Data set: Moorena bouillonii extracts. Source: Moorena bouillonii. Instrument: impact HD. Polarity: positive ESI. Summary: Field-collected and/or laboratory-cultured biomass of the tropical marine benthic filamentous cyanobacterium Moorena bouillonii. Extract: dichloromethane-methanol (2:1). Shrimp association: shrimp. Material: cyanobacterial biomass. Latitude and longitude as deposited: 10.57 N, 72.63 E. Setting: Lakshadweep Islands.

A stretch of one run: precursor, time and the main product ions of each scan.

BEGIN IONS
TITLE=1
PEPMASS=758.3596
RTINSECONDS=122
224.153 4
312.111 9
469.214 5
622.034 4
758.361 100
END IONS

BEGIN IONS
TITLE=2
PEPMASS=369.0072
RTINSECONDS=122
99.014 84
114.063 95
115.066 5
128.081 36
129.083 5
135.056 13
135.089 4
142.061 40
143.037 5
149.055 5
156.082 5
164.085 100
165.089 15
192.082 24
220.080 13
290.122 8
309.142 5
311.178 6
320.133 6
333.167 5
334.151 5
367.197 7
END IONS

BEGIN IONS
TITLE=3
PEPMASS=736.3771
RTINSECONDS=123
99.015 19
164.085 100
165.088 10
262.130 11
290.126 82
291.130 14
403.215 20
404.219 5
417.231 5
END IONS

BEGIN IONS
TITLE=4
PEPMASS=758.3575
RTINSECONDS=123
224.150 10
312.115 9
324.083 4
758.358 100
END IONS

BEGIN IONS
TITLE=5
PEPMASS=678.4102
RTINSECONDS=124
79.978 2
163.088 2
216.089 3
216.118 2
248.147 21
249.151 4
278.137 5
342.194 11
343.200 2
372.204 2
374.222 33
375.230 6
533.296 12
534.302 3
535.303 3
545.300 2
547.312 14
548.317 6
565.321 14
566.333 6
676.408 2
678.409 100
END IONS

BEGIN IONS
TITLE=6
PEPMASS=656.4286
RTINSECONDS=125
121.038 73
122.038 12
132.077 43
140.083 71
163.090 100
164.086 64
192.081 22
256.156 32
294.195 23
300.148 23
302.200 63
303.197 34
325.236 14
331.194 28
332.196 13
355.191 26
465.306 34
493.302 41
494.306 19
596.403 32
624.397 47
625.406 31
END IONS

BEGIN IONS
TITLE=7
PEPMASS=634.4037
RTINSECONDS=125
125.006 4
224.149 12
239.075 39
240.081 5
246.132 6
366.182 42
367.179 10
479.271 22
634.404 100
END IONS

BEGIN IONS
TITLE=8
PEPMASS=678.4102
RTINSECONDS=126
121.039 1
216.087 1
216.122 2
248.147 25
249.150 4
256.154 2
278.138 3
342.195 14
343.199 3
344.203 2
372.204 2
374.222 34
375.226 8
533.297 9
534.297 5
547.311 14
548.317 5
563.311 1
565.323 15
566.326 5
676.395 3
678.410 100
END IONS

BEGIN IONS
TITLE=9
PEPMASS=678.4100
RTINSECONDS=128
121.038 2
216.119 2
218.134 1
248.147 24
249.151 4
278.138 4
342.195 13
343.198 3
344.210 1
372.205 2
374.222 36
375.225 8
376.228 1
533.298 10
534.301 3
547.313 15
548.314 5
563.306 2
565.324 14
566.327 6
676.397 3
678.410 100
END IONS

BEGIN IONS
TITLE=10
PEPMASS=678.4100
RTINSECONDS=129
121.038 2
140.083 1
216.119 3
248.147 26
249.150 4
256.154 1
278.139 5
342.195 14
343.199 3
372.206 2
374.222 37
375.226 8
376.226 1
515.285 1
533.296 10
534.298 4
547.311 15
548.317 6
565.324 16
566.327 5
676.396 3
678.410 100
END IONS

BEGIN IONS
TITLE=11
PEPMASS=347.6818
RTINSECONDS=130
86.066 100
87.069 12
121.036 31
121.075 19
156.012 11
164.086 29
178.033 41
196.048 36
214.058 40
227.092 13
232.068 30
252.117 36
255.105 13
261.123 24
266.115 53
267.118 24
272.097 12
275.122 49
331.670 23
341.144 15
343.158 48
END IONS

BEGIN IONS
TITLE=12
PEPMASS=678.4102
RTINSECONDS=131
121.039 1
140.084 1
216.118 2
248.147 27
249.151 4
256.155 1
278.138 5
342.195 14
343.197 3
372.206 2
374.222 40
375.226 9
515.283 1
533.298 11
534.301 4
547.312 15
548.315 6
563.308 1
565.324 15
566.327 6
676.396 3
678.410 100
END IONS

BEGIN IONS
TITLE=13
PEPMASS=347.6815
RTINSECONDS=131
86.065 100
107.056 14
121.037 56
121.075 18
137.997 16
156.009 21
164.086 63
178.034 38
196.045 43
209.075 17
214.057 66
235.061 14
239.097 19
265.076 13
266.116 90
274.130 17
275.127 22
327.149 18
340.155 16
341.142 13
343.160 36
346.172 26
END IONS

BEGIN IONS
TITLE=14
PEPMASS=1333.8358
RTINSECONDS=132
547.317 2
676.391 5
677.396 2
678.410 100
679.413 40
680.414 11
END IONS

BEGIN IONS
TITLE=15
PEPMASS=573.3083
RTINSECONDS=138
86.065 4
153.105 2
238.201 4
239.201 2
266.199 4
267.201 2
288.183 1
307.123 1
308.091 2
351.254 6
352.256 2
373.238 4
377.190 8
444.313 3
456.312 2
471.325 15
472.332 3
490.006 1
511.303 3
529.315 9
530.315 3
573.307 100
END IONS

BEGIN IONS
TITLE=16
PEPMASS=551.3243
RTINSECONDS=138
153.104 100
154.107 11
169.022 6
210.167 4
238.164 19
238.201 21
239.169 4
239.205 6
266.197 32
267.200 6
268.099 7
438.238 4
551.323 5
END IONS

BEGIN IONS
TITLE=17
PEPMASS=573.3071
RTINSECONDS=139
86.065 1
153.106 2
238.202 7
239.205 2
266.198 9
288.182 3
308.092 2
319.227 2
351.257 6
352.255 2
373.238 4
374.241 2
377.190 7
444.311 4
456.312 2
471.326 17
472.328 5
473.331 1
511.307 2
529.317 9
530.320 3
573.308 100
END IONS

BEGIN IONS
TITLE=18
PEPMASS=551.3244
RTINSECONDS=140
153.104 100
154.107 9
169.020 6
197.019 3
210.167 4
238.164 19
238.201 22
239.167 3
239.204 4
266.198 31
267.200 6
268.097 10
438.237 3
523.329 3
551.325 6
END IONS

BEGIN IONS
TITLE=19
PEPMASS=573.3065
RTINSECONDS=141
86.065 1
153.105 2
238.201 5
239.206 1
266.198 7
267.202 1
288.183 2
308.094 2
319.226 1
351.255 5
352.259 1
373.239 4
374.242 1
377.189 5
444.315 2
456.316 1
471.326 16
472.330 5
511.304 2
529.317 9
530.319 3
573.307 100
END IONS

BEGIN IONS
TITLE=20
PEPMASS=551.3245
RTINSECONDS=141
153.104 100
154.108 13
168.080 2
169.021 6
197.019 3
210.167 4
238.164 19
238.201 24
239.168 3
239.205 5
266.197 32
267.201 5
268.097 8
438.235 3
523.326 2
551.324 6
END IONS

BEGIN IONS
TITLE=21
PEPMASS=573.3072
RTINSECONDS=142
86.065 2
153.104 3
238.201 6
260.184 1
266.198 8
267.202 1
288.182 2
308.093 2
319.225 2
351.256 5
352.260 1
373.238 4
377.190 6
378.194 1
444.315 3
471.327 18
472.329 5
511.306 3
512.308 1
529.316 10
530.319 4
573.307 100
END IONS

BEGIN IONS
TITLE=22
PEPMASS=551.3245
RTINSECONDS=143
153.104 100
154.107 11
168.080 2
169.022 8
197.018 3
210.167 4
238.164 19
238.201 22
239.168 3
239.204 4
266.198 30
267.201 5
268.097 8
438.238 2
523.331 3
551.324 5
END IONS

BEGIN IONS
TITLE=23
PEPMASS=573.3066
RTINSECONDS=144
86.065 1
153.104 3
238.201 7
260.184 1
266.198 9
267.201 2
288.183 2
308.093 3
319.225 1
351.255 6
352.258 2
373.238 4
377.190 6
378.192 1
444.316 3
456.316 1
471.326 19
472.330 5
511.305 3
529.315 11
530.320 3
573.307 100
END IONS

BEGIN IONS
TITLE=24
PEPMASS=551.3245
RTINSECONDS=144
153.105 100
154.108 11
168.081 2
169.021 7
197.019 3
210.168 4
238.164 17
238.201 23
239.168 3
239.205 4
266.198 27
267.201 5
268.097 8
438.237 3
551.323 4
END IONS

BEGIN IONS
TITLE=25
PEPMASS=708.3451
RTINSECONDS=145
114.065 28
142.062 100
143.064 12
164.085 59
165.088 10
192.083 12
248.114 95
249.120 16
276.109 87
277.113 10
305.177 33
306.178 9
320.130 9
326.125 12
344.136 25
389.199 81
390.203 28
496.273 10
573.307 16
579.339 16
580.346 7
669.384 9
END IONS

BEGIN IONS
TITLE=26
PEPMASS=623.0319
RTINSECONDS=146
125.966 4
269.923 4
287.935 4
289.931 6
290.915 4
331.943 10
351.952 8
353.946 5
393.964 20
395.961 4
413.972 14
415.966 13
455.983 18
457.978 6
475.990 21
477.985 35
478.983 4
540.003 93
541.007 10
558.015 30
623.031 100
END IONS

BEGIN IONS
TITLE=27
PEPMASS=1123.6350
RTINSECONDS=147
573.308 100
574.311 28
575.310 11
576.315 2
END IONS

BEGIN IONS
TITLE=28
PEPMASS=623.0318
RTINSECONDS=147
269.924 4
287.935 4
289.932 7
290.915 5
331.944 13
351.951 8
353.947 4
373.957 4
393.964 20
395.959 4
413.971 14
415.967 13
455.983 16
457.979 5
475.990 21
477.986 35
540.004 87
541.006 10
558.015 29
623.032 100
END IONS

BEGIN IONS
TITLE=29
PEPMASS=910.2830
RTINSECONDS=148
140.082 29
189.998 19
196.026 13
200.107 24
210.040 100
211.041 10
214.035 21
228.053 49
399.153 32
459.177 6
573.302 36
574.321 10
587.218 20
588.221 7
589.221 7
623.194 11
625.186 8
641.131 6
683.222 7
814.292 7
852.251 7
910.284 10
END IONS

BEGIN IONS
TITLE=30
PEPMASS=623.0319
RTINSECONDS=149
269.923 4
289.931 7
291.926 4
331.943 10
351.952 7
353.947 4
393.963 20
395.958 4
413.971 12
415.968 12
455.983 18
457.977 5
475.990 18
477.985 33
478.983 4
540.004 89
541.007 9
558.015 29
623.032 100
END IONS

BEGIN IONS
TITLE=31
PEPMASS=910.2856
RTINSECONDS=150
140.083 27
171.989 6
189.997 7
196.024 8
200.107 14
210.040 100
211.044 12
212.036 6
214.035 20
228.052 38
228.143 8
399.150 27
400.158 8
452.102 7
573.308 18
574.310 7
587.218 16
588.210 6
623.209 6
814.291 6
850.265 7
910.284 9
END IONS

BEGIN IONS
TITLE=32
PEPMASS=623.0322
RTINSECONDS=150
269.924 4
289.931 7
290.915 5
329.948 4
331.944 12
351.951 9
353.944 4
393.964 21
395.959 4
413.971 13
415.966 12
455.983 18
457.979 6
475.990 20
477.986 34
540.004 91
541.008 10
558.016 30
623.032 100
END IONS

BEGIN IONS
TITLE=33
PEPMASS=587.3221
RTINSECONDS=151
224.149 6
234.093 7
248.107 8
348.170 38
349.170 5
360.261 5
413.967 6
475.276 13
475.987 5
476.283 8
485.340 16
486.344 6
543.335 16
544.334 6
558.016 39
587.324 100
END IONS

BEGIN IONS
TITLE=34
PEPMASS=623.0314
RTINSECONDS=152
269.924 4
289.931 6
290.915 4
331.944 11
333.940 4
351.951 8
353.947 5
373.957 4
393.963 19
413.971 13
415.967 12
455.983 18
457.977 5
475.989 19
477.985 32
478.983 4
540.004 87
541.006 10
558.015 29
623.032 100
END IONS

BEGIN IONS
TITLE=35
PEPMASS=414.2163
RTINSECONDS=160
95.056 5
126.009 7
164.030 4
168.026 6
169.035 19
170.041 4
182.042 19
183.041 3
185.032 3
222.080 10
236.097 3
238.107 3
264.128 3
302.184 4
338.158 3
360.228 27
361.228 7
396.205 100
397.209 21
398.201 31
399.209 6
414.217 8
END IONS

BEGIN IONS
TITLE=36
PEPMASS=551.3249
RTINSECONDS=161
86.065 2
153.104 100
154.108 7
169.024 8
197.018 2
210.166 4
238.164 17
238.200 37
239.167 3
239.204 5
266.198 42
267.201 8
268.096 7
269.098 2
288.126 2
440.250 5
525.339 6
551.333 4
END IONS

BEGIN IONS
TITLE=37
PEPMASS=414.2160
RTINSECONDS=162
81.038 3
95.057 4
119.060 3
126.012 11
164.032 4
168.025 6
169.035 12
170.042 4
182.044 12
196.060 3
222.078 11
223.083 2
238.108 3
250.114 3
338.161 3
360.226 29
361.230 7
396.205 100
397.208 28
398.202 38
399.208 5
414.214 6
END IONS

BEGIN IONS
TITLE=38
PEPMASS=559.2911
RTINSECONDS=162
100.083 2
153.104 2
246.168 3
264.100 2
292.177 2
305.221 1
359.220 2
363.180 2
457.318 2
515.297 36
516.300 11
517.311 2
559.291 100
END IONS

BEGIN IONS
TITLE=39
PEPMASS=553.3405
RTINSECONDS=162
86.066 3
153.104 100
154.108 10
203.068 3
210.167 6
238.164 17
238.201 34
239.205 6
266.197 44
267.202 8
268.099 2
288.123 4
440.252 6
525.348 6
526.349 3
551.320 3
553.338 5
END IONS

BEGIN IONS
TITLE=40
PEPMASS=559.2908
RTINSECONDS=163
100.083 5
153.105 1
155.112 1
214.162 2
224.186 2
242.160 1
246.171 1
264.105 1
292.173 2
308.090 1
359.225 1
363.171 3
430.298 1
431.305 1
457.314 2
515.223 1
515.300 34
516.302 12
517.303 5
559.291 100
END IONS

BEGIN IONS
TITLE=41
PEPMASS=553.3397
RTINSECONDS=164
100.083 3
153.105 100
154.109 8
210.168 4
214.162 2
238.164 13
238.201 30
239.204 4
242.157 2
266.198 40
267.201 11
288.126 3
440.254 3
525.347 4
553.334 7
END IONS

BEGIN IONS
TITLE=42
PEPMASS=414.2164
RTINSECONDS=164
79.022 3
105.041 3
121.079 3
126.012 9
168.027 7
169.034 12
170.043 7
182.044 8
194.042 4
196.059 3
222.077 9
236.099 4
264.129 3
302.178 4
360.227 25
361.232 7
396.205 100
397.207 25
398.200 38
399.204 9
400.204 3
414.218 9
END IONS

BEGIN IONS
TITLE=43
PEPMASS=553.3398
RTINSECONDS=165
86.066 2
100.083 7
153.104 100
154.109 7
155.111 2
169.020 2
210.169 3
214.163 6
238.165 13
238.201 30
239.205 6
266.197 34
267.202 5
440.249 4
496.301 2
525.341 3
553.343 4
END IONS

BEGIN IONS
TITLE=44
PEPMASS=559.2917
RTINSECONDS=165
100.083 16
148.984 2
214.162 14
215.167 2
224.186 2
242.159 6
264.107 3
275.104 2
359.220 3
363.171 2
430.295 4
457.305 2
515.300 33
516.304 7
517.303 3
559.290 100
END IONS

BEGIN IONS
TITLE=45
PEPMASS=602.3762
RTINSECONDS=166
100.086 2
224.145 3
246.134 2
262.128 20
263.133 3
363.210 1
376.203 11
377.202 2
478.281 1
503.313 2
546.312 2
558.013 2
602.378 100
END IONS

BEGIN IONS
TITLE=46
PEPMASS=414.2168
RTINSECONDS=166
81.036 3
95.057 4
126.012 5
133.083 3
168.026 4
169.034 12
182.043 20
222.078 14
224.092 4
236.092 6
338.165 4
360.230 26
361.230 8
371.206 3
396.205 100
397.208 22
398.203 31
399.204 4
414.217 5
END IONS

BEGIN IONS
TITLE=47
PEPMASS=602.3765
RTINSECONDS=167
100.083 3
120.015 2
137.023 1
196.152 3
224.146 8
246.132 4
262.129 27
263.130 4
362.187 4
376.201 11
377.206 3
478.283 3
503.306 2
602.377 100
END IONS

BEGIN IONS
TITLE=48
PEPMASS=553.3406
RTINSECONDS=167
100.083 22
153.104 100
154.107 17
169.023 3
210.167 5
214.162 22
238.163 17
238.202 26
239.174 2
239.204 10
242.163 10
266.198 47
267.201 7
286.108 3
440.257 4
523.332 2
525.343 2
526.345 3
551.267 4
551.323 3
553.335 5
END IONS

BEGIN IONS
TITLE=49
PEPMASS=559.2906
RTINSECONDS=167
100.082 44
101.086 5
214.162 32
215.166 4
242.159 22
243.163 5
363.174 4
430.299 6
457.318 5
515.300 41
516.302 19
517.304 4
559.291 100
END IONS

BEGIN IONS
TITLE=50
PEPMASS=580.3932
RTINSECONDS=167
154.064 7
155.045 14
196.075 4
210.131 6
212.111 8
214.162 5
224.148 100
225.152 9
240.143 3
242.160 4
264.144 15
265.154 3
282.155 10
336.210 4
395.240 5
532.370 36
533.369 13
537.347 9
578.375 29
580.396 5
END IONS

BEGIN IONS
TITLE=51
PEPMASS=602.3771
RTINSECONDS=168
224.148 6
246.132 3
248.114 9
262.128 23
263.132 4
335.218 2
362.185 11
363.185 4
363.220 3
376.202 18
377.208 5
489.287 6
503.317 3
558.017 3
602.377 100
END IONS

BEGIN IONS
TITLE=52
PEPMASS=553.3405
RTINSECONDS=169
100.083 26
125.071 3
153.105 100
154.107 7
210.169 7
214.163 18
215.164 3
238.164 22
238.201 31
239.167 3
239.202 9
242.160 16
266.197 37
267.201 9
288.127 3
440.256 3
525.345 7
526.352 3
551.253 2
553.336 5
END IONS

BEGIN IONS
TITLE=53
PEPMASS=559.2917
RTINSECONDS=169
100.083 24
101.085 5
214.163 41
215.165 7
242.158 24
243.162 5
264.103 3
292.177 4
359.222 3
363.180 4
446.282 4
515.301 33
516.304 12
517.305 3
559.290 100
END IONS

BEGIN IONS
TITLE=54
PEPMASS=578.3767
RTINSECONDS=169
98.029 4
100.084 3
154.061 3
155.045 5
181.091 3
210.131 9
212.109 3
214.165 5
224.148 100
225.150 12
264.145 8
282.156 11
318.154 2
395.248 5
532.370 27
533.375 5
537.347 6
538.353 3
575.314 5
576.318 5
578.374 27
END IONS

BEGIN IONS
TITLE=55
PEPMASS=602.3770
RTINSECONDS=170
120.015 1
196.150 1
197.058 1
224.149 4
225.153 1
246.130 2
248.112 10
249.117 3
262.127 10
263.130 2
362.184 21
363.189 7
364.212 1
376.202 9
377.205 3
423.241 1
489.293 10
490.291 3
502.323 2
503.327 1
558.019 1
602.377 100
END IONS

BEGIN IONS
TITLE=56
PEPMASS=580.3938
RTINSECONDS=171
98.030 3
100.083 2
152.048 3
155.045 3
210.132 20
211.134 2
212.110 3
224.148 100
225.152 19
226.126 2
226.150 3
264.145 2
282.152 2
532.364 6
533.368 2
537.352 3
578.378 7
580.390 4
END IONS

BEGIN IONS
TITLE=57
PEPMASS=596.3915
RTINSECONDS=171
83.017 4
156.080 54
157.084 9
210.132 24
224.111 11
224.151 10
238.128 100
239.132 12
242.194 12
256.139 8
327.180 10
END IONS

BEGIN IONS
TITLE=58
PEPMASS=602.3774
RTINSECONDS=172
100.082 1
166.104 1
180.119 1
196.152 1
208.114 1
210.130 1
224.147 5
246.133 2
248.110 20
249.114 3
262.127 6
263.131 2
320.136 2
362.186 40
363.189 8
364.193 2
376.201 11
377.210 2
489.291 15
490.295 5
502.325 2
602.377 100
END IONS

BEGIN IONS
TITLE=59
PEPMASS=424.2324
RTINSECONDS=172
88.045 5
102.063 5
114.100 10
120.074 19
320.247 47
321.252 12
334.264 14
352.277 3
356.226 100
357.228 19
358.223 29
359.227 5
370.242 30
371.246 9
372.242 9
373.245 3
388.254 10
392.203 16
393.210 4
394.203 8
406.221 4
424.233 4
END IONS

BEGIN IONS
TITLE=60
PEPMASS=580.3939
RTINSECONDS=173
152.048 4
210.130 21
211.134 3
224.148 100
225.152 17
226.127 2
322.188 4
578.376 3
END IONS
